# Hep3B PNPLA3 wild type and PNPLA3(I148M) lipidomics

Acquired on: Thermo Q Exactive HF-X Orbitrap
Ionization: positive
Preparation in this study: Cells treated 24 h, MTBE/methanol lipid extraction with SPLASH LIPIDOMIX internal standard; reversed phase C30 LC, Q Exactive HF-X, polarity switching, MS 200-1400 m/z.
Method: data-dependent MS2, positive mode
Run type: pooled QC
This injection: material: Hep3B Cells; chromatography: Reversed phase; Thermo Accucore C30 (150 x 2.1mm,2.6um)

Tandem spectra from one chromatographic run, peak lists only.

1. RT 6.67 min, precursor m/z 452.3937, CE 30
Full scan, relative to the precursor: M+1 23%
major, 25-100%: [211.1075]
moderate, 5-25%: [383.1368, 302.7922, 246.9801, 218.1224, 207.8201, 201.8160, 178.8157, 133.0856, 89.0601, 68.9788]

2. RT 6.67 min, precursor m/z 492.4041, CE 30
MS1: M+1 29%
major, 25-100%: [405.2030, 302.7979, 223.1878, 74.0968]

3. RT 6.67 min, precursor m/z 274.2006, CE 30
major, 25-100%: [111.8707, 106.0867, 103.0994, 53.0750]

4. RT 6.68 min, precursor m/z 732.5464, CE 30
major, 25-100%: [684.4646, 384.3250, 302.7911, 270.8062, 212.9109, 133.0857, 89.0600, 62.0108]
moderate, 5-25%: [84.0657]

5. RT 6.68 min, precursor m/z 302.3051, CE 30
major, 25-100%: [302.3045, 214.1571, 119.8304]
moderate, 5-25%: [231.7307, 171.5451, 88.3864, 75.5858, 55.8903, 55.1080]

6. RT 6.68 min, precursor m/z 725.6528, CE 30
major, 25-100%: [701.6501, 697.1274, 418.9174, 384.3238, 381.3820, 302.7967]
moderate, 5-25%: [500.7763, 445.8918, 432.7019, 372.1284, 360.6926, 326.8002, 299.2625, 131.0852]

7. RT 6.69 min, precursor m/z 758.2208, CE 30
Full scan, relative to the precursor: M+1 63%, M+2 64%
major, 25-100%: [695.6997, 674.1459, 649.2166, 559.3312, 442.7591, 433.8784, 255.2852, 214.7635, 197.2521, 148.8848, 117.9271, 97.8950]

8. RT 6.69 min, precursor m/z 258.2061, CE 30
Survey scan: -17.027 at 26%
major, 25-100%: [235.0496, 213.7577, 137.8936, 70.9081]

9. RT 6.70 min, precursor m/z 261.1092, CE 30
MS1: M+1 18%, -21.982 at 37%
major, 25-100%: [261.1102, 211.0175]
moderate, 5-25%: [227.8217, 225.9681, 215.0881, 211.0049, 157.9927, 126.0946, 96.9479, 90.9146, 62.0675]

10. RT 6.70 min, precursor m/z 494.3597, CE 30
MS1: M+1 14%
major, 25-100%: [450.2676, 322.3457, 302.7924]
moderate, 5-25%: [449.5226, 401.9134, 308.9630, 294.0369, 101.0668]

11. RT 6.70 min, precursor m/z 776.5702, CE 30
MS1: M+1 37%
major, 25-100%: [739.4122, 698.2615, 606.8547, 600.3069, 448.6844, 379.6682, 302.7900, 184.1531, 122.1372, 92.0685, 89.9036, 74.0967]

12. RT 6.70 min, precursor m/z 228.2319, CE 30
major, 25-100%: [228.2315]
moderate, 5-25%: [205.0398, 198.8748, 168.0742, 149.0592, 132.0501, 115.9922, 112.8662, 105.0422, 95.0807, 50.9543]
